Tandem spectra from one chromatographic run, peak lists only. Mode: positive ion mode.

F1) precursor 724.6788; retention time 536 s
m/z          intensità
=========================
724.6760     100
664.5241     9
324.2311     3
323.2256     5
100.1137     57
83.0877      3
59.0629      4

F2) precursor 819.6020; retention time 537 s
m/z          intensità
=========================
195.0363     100
185.0762     2
184.0726     11
116.9682     5

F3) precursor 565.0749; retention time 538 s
m/z          intensità
=========================
565.0823     9
371.0529     100
353.0426     3
329.0049     10
310.9951     4
268.9486     3
195.0366     24
116.9688     3

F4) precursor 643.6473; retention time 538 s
m/z          intensità
=========================
626.5750     6
610.5577     7
610.3730     8
610.1815     10
609.9717     6
609.6284     3
609.6021     7
608.5624     100
607.5626     11
606.6191     5
342.3073     40
341.3035     38
268.2715     3
267.2684     4

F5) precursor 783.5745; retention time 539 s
m/z          intensità
=========================
783.5688     26
724.5399     6
723.5396     100
664.5195     2
663.5146     33
379.2516     2
323.2256     13

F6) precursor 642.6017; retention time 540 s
m/z          intensità
=========================
642.5969     8
625.5718     6
609.7610     3
609.5534     8
609.3685     10
609.1774     11
609.0106     2
608.9678     7
608.6258     3
608.5992     7
607.5595     100
605.6189     5
341.3035     48
285.2787     2
267.2683     6

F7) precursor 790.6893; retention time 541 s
m/z          intensità
=========================
790.6838     100
675.6196     2
605.5482     44
185.0768     3
184.0733     13
100.1134     15
83.0871      1

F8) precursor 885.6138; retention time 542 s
m/z          intensità
=========================
885.6093     39
882.8517     4
868.7053     18
867.7438     59
705.6953     19
687.6852     15
614.4859     5
588.4680     4
574.4897     4
195.0365     100
185.0772     10
184.0739     79
116.9691     4

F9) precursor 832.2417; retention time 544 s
m/z          intensità
=========================
832.2361     18
691.6478     48
690.6445     100
689.6330     9
355.0697     4
184.0728     7

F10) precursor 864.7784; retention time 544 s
m/z          intensità
=========================
858.6885     3
847.7309     35
829.7198     67
811.7044     4
603.5297     3
601.5149     6
593.5060     7
591.4923     13
590.4830     4
577.5121     9
576.5057     4
575.4999     100
573.4816     31
565.4760     6
551.4909     3
550.4870     3
549.4826     34
547.4689     39

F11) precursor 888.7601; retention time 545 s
m/z          intensità
=========================
888.7532     82
871.7295     8
853.7228     100
835.7115     6
830.6656     7
709.6578     4
703.6544     13
691.6451     12
689.6403     7
617.5042     6
601.5148     17
599.4993     19
597.4846     6
591.4907     10
589.4797     11
575.4988     16
573.4824     17
571.4693     14

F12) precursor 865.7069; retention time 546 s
m/z          intensità
=========================
865.7126     100
848.7355     16
830.7260     38
812.7242     2
806.6340     8
682.6441     4
602.5259     3
594.5074     2
592.5042     2
578.5175     2
576.5045     52
575.5014     27
574.4891     16
573.4878     7
550.4894     9
549.4844     6
548.4732     20
547.4698     11

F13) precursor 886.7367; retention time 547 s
m/z          intensità
=========================
886.7249     100
880.6746     2
869.7111     9
851.7115     1
707.6536     6
689.6423     23
615.4949     10
613.4805     1
601.5176     2
599.4990     4
591.4966     2
589.4799     15
587.4650     4
575.5001     2
573.4850     8
425.3978     11
339.2891     9
184.0739     6

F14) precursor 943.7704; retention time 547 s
m/z          intensità
=========================
885.7060     100
884.7019     5
883.6163     8
883.5774     4
858.6895     2
844.6776     54
840.5671     2
689.6371     2
253.0902     2
184.0742     11
59.0635      7

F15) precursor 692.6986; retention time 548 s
m/z          intensità
=========================
692.7050     49
634.6453     5
621.5920     8
587.5255     3
577.5176     100
407.3039     3
395.3442     9
184.0717     3
59.0640      8

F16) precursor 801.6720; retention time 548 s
m/z          intensità
=========================
801.6748     100
783.6512     11
766.6483     1
741.4763     2
686.6226     1
660.5956     1
639.5978     1
621.5983     3
620.5916     1
603.5927     3
591.5814     1
265.2720     1
264.2670     1
184.0736     20
59.0631      2

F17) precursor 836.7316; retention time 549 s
m/z          intensità
=========================
836.7266     100
819.7011     6
801.7014     4
777.5914     7
653.5980     4
651.5347     3
603.5323     11
591.5010     11
577.5171     9
575.4978     13
565.4823     16
563.4674     33
551.5013     4
549.4855     28
547.4695     5
537.4456     5
523.4735     4
521.4514     4

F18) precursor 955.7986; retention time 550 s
m/z          intensità
=========================
955.7984     100
898.7073     2
897.7080     32
896.6864     2
895.6906     29
873.7191     11
872.7258     2
872.7003     6
836.6040     1
771.5503     2
771.0383     2
761.5854     16
760.5813     3
682.5540     1
505.3525     2
504.3459     2
184.0740     5
59.0636      3

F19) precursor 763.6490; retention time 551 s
m/z          intensità
=========================
763.6533     100
761.1541     2
746.5672     2
746.5397     7
603.5164     2
578.5295     3
578.5148     11
576.4946     4
575.4924     2
490.3841     2
466.3866     3
379.2748     2
339.2910     16
310.3112     19
186.0795     4
185.0807     6
184.0741     29
59.0634      18

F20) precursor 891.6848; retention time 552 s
m/z          intensità
=========================
891.6821     100
874.7474     17
872.7081     4
856.7412     80
838.7356     4
707.4971     4
689.6420     3
602.5189     32
601.5175     14
600.5056     6
599.4982     3
592.5038     2
590.4537     8
576.5048     23
575.5007     12
574.4889     28
573.4843     14
504.3443     7

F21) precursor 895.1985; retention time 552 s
m/z          intensità
=========================
895.1895     39
874.7081     4
873.7065     11
872.7067     5
836.6130     49
835.6157     100
712.6220     26
711.6237     75
690.6442     8
689.6389     28
184.0732     7
146.9826     12

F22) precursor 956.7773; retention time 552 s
m/z          intensità
=========================
956.7849     37
898.7193     100
872.7124     4
872.6852     2
184.0735     8

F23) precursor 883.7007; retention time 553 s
m/z          intensità
=========================
883.6968     20
873.7054     6
872.7065     100
835.6153     13
711.6221     8
689.6404     2
184.0737     12

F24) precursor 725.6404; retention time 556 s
m/z          intensità
=========================
725.6398     100
690.6492     2
627.5427     2
620.5641     1
592.5474     1
554.5192     1
553.5163     2
551.5009     1
542.4838     1
480.4253     2
453.4146     1
426.3816     2
425.3817     1
411.3512     2
411.3365     1
408.3613     1
340.2959     1
59.0634      16

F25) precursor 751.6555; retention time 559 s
m/z          intensità
=========================
751.6500     100
749.2147     1
708.5026     2
691.5511     4
631.5599     1
603.5279     5
580.5385     1
575.5127     1
575.4873     1
549.4814     1
465.3908     1
463.3827     1
463.3652     1
437.3574     6
407.2800     1
351.2563     2
323.2206     1
59.0632      17

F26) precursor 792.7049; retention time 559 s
m/z          intensità
=========================
792.6974     100
756.5874     1
734.5662     3
732.5349     1
696.5616     1
677.6091     1
651.5239     2
612.6027     1
607.5505     10
606.5695     1
605.5421     2
603.5147     1
504.3408     2
493.3767     1
352.2184     1
184.0719     2
100.1132     11
83.0876      1

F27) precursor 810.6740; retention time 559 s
m/z          intensità
=========================
810.6677     100
792.6603     79
751.5726     5
751.5224     8
648.6386     3
648.6174     4
632.6085     3
630.6141     32
627.5905     3
627.5282     7
612.6118     8
600.6049     3
551.4960     4
537.4521     13
523.4665     2
495.4420     3
264.2686     21
184.0729     8

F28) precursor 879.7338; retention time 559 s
m/z          intensità
=========================
879.7450     100
862.7406     4
844.7431     28
608.4895     5
606.4810     7
605.4742     3
590.5210     5
588.5011     13
587.5059     6
580.4653     4
578.5208     9
577.5156     5
576.5046     6
575.4998     3
562.4927     5
561.4893     3
550.4861     6
549.4933     3

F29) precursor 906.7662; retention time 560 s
m/z          intensità
=========================
906.7785     100
889.7441     2
871.7616     22
848.6939     8
635.5078     2
633.5006     4
632.4943     3
608.4949     2
607.4844     6
606.4781     4
605.5397     3
604.5328     2
589.5042     5
588.4999     3
577.5104     6
576.5070     7
575.5046     3
59.0632      2

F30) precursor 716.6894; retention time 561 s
m/z          intensità
=========================
716.6925     100
628.5318     3
601.5128     4
578.5371     1
575.5316     1
460.3387     3
459.3596     2
437.3661     1
339.2942     4
59.0633      29

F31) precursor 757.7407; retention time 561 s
m/z          intensità
=========================
757.7427     100
739.6346     1
739.6053     5
697.5927     6
697.5514     2
675.6167     2
675.5872     22
577.5691     2
559.5576     2
417.3218     1
355.2549     1
338.2432     3
337.2446     6
329.2391     2
265.2748     5
184.0726     3
100.1134     29
83.0872      1

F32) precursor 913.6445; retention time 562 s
m/z          intensità
=========================
913.6580     100
896.7360     89
878.7324     19
873.6997     7
854.5870     7
853.5995     4
826.5642     14
616.5012     32
615.5029     12
615.4789     6
614.4833     37
613.4800     19
602.5190     26
601.5190     12
600.5038     10
599.5020     4
596.4712     6
195.0359     97

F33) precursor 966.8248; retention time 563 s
m/z          intensità
=========================
966.8252     56
948.8185     100
566.5416     3
548.5381     17
530.5278     5
401.2870     2
264.2673     9
195.0381     6

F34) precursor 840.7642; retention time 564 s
m/z          intensità
=========================
823.7308     22
805.7250     13
579.5282     2
577.5186     2
567.4938     7
566.4831     3
551.5016     100
549.4868     100
523.4673     3

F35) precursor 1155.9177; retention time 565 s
m/z          intensità
=========================
1155.9207    32
1138.8907    61
689.6422     100
605.5508     2
603.5308     3
352.2845     22

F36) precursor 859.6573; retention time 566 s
m/z          intensità
=========================
718.6773     100
717.6735     7
185.0763     4
184.0737     29

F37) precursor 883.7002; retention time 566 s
m/z          intensità
=========================
873.7122     6
872.7079     100
835.6144     13
711.6251     7
689.6418     2
184.0736     12

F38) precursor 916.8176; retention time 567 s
m/z          intensità
=========================
899.7554     16
881.7510     33
858.6888     23
645.5462     3
619.5214     10
618.5144     4
617.5115     100
616.4990     6
615.4976     3
603.5323     84
602.5225     3
601.5143     9
599.4998     8
573.4883     3
279.2325     3

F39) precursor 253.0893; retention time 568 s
m/z          intensità
=========================
253.0902     10
195.0374     100
152.9909     2
134.9797     6
116.9694     78
114.9533     3
88.9380      3
59.0637      44

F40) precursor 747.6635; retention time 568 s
m/z          intensità
=========================
747.6570     54
730.6555     20
730.5983     15
712.6144     7
649.5333     11
606.5522     100
553.6191     9
553.6022     13
426.4012     47
425.3969     25
361.2757     11
339.3029     4
288.2419     13
287.2372     7
269.2280     9
185.0798     6
184.0728     71
125.0023     4

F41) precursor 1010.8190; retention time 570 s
m/z          intensità
=========================
992.8451     100
620.5939     3
602.5872     3
592.5635     11
576.5700     2
574.5538     15
264.2689     5

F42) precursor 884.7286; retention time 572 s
m/z          intensità
=========================
874.7147     49
873.7075     100
872.7040     65
867.7098     13
837.6227     7
836.6212     12
835.6202     7
743.6943     3
713.6349     3
712.6281     5
711.6306     3
613.4781     3
601.5184     7
599.5015     5
575.4974     3
573.4867     28
184.0733     40
88.0778      9

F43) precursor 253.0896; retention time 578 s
m/z          intensità
=========================
253.0913     10
195.0372     100
152.9897     2
134.9793     6
116.9687     72
114.9517     3
88.9369      2
59.0636      43

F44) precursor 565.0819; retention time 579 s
m/z          intensità
=========================
565.0789     9
371.0538     100
353.0431     3
329.0075     12
310.9940     5
268.9489     3
195.0356     27
116.9679     3

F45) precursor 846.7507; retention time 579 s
m/z          intensità
=========================
829.6741     3
811.6780     4
788.6127     9
661.6100     100
185.0778     5
184.0732     66
100.1130     24

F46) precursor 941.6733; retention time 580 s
m/z          intensità
=========================
941.6752     69
895.6978     3
895.6646     2
712.6193     2
604.5344     3
578.5215     2
195.0357     100
116.9680     5

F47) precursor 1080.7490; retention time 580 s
m/z          intensità
=========================
1080.7433    31
1063.8810    5
1045.8823    13
886.7211     100
184.0731     6

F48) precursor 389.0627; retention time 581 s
m/z          intensità
=========================
389.0671     6
371.0540     18
195.0369     100
134.9790     4
116.9690     28

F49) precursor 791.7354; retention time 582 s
m/z          intensità
=========================
774.6663     26
604.5363     16
602.5214     34
576.5053     48
575.5020     18
574.4905     50
573.4870     17
548.4734     68
547.4710     31
546.4583     36
545.4546     16
520.4425     100
519.4397     59
518.4270     25
494.4271     66
493.4246     41
492.4124     50
491.4083     31

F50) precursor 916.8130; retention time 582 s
m/z          intensità
=========================
899.7632     40
881.7535     16
858.6918     4
773.6273     3
619.5270     28
617.5123     100
615.4985     5
603.5317     33
601.5164     44
599.5013     9
589.4831     3
571.4684     3
491.3693     3
475.3751     2

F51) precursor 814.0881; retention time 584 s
m/z          intensità
=========================
796.6662     3
795.6753     22
731.6306     2
689.6434     6
633.6283     3
632.6365     3
601.5223     3
575.5062     4
547.4629     5
543.4314     4
425.3967     7
339.2907     4
265.2763     4
264.2708     8
185.0762     2
184.0736     100
125.0007     4
86.0991      2

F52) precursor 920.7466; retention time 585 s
m/z          intensità
=========================
903.7878     15
885.7798     33
775.6575     3
764.6346     3
735.6294     4
631.5628     9
621.5306     13
620.5328     9
619.5269     4
605.5435     16
604.5344     4
603.5311     100
601.5143     16
577.5132     4
575.4988     17
493.3875     4
491.3692     4
467.3711     4

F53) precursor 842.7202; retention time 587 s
m/z          intensità
=========================
842.7125     68
840.0165     8
825.6879     77
807.6807     20
601.5136     13
599.4975     64
597.4836     36
573.4825     50
571.4660     100
547.4665     76
545.4509     79
543.4381     25
337.2736     6
317.2476     6
311.2584     9
263.2371     6
261.2217     18
237.2217     6

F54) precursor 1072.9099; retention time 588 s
m/z          intensità
=========================
1072.9027    100
1055.9187    1
1054.8916    38
646.6080     3
630.6150     4
628.5988     12
624.6292     3
612.6088     1
610.5928     1
606.6172     1
427.3057     1
264.2696     3
262.2512     1

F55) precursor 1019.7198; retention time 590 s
m/z          intensità
=========================
1019.7226    77
195.0362     100
116.9686     5

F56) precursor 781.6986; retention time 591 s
m/z          intensità
=========================
764.6324     10
746.6246     22
580.5090     9
579.5229     19
577.5199     46
549.4883     66
527.4630     18
523.4732     34
522.4622     11
521.4523     100
519.4334     16
508.4329     19
507.4353     17
495.4392     61
493.4215     85
467.4113     54
211.2128     9
59.0630      18

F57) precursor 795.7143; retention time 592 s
m/z          intensità
=========================
795.7084     100
778.6826     4
578.5092     10
577.5049     8
552.4957     9
551.4899     10
550.4797     26
549.4755     27
548.4730     13
547.4662     4
524.4630     37
523.4606     50
522.4553     34
521.4485     17
520.4393     6
496.4337     9
495.4314     11
494.4245     6

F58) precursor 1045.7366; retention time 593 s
m/z          intensità
=========================
1045.7363    40
1042.5172    2
195.0364     100
116.9686     5

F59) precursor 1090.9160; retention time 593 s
m/z          intensità
=========================
1090.9059    57
1072.9012    100
648.6226     5
646.6090     8
630.6135     6
628.5970     12
264.2694     2

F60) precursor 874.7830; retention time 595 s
m/z          intensità
=========================
871.9212     9
689.6402     82
186.0772     6
185.0758     18
184.0737     100
100.1131     29

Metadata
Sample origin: Mus musculus
Study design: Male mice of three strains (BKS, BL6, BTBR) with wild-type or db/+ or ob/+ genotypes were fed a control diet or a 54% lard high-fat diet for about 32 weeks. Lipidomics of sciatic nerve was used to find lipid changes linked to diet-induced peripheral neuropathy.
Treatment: control diet
Genotype: wild type
Material: sciatic nerve
Strain: BKS (C57BLKS/J)
Method: QTOF positive mode
Time: 36 weeks of age
Study: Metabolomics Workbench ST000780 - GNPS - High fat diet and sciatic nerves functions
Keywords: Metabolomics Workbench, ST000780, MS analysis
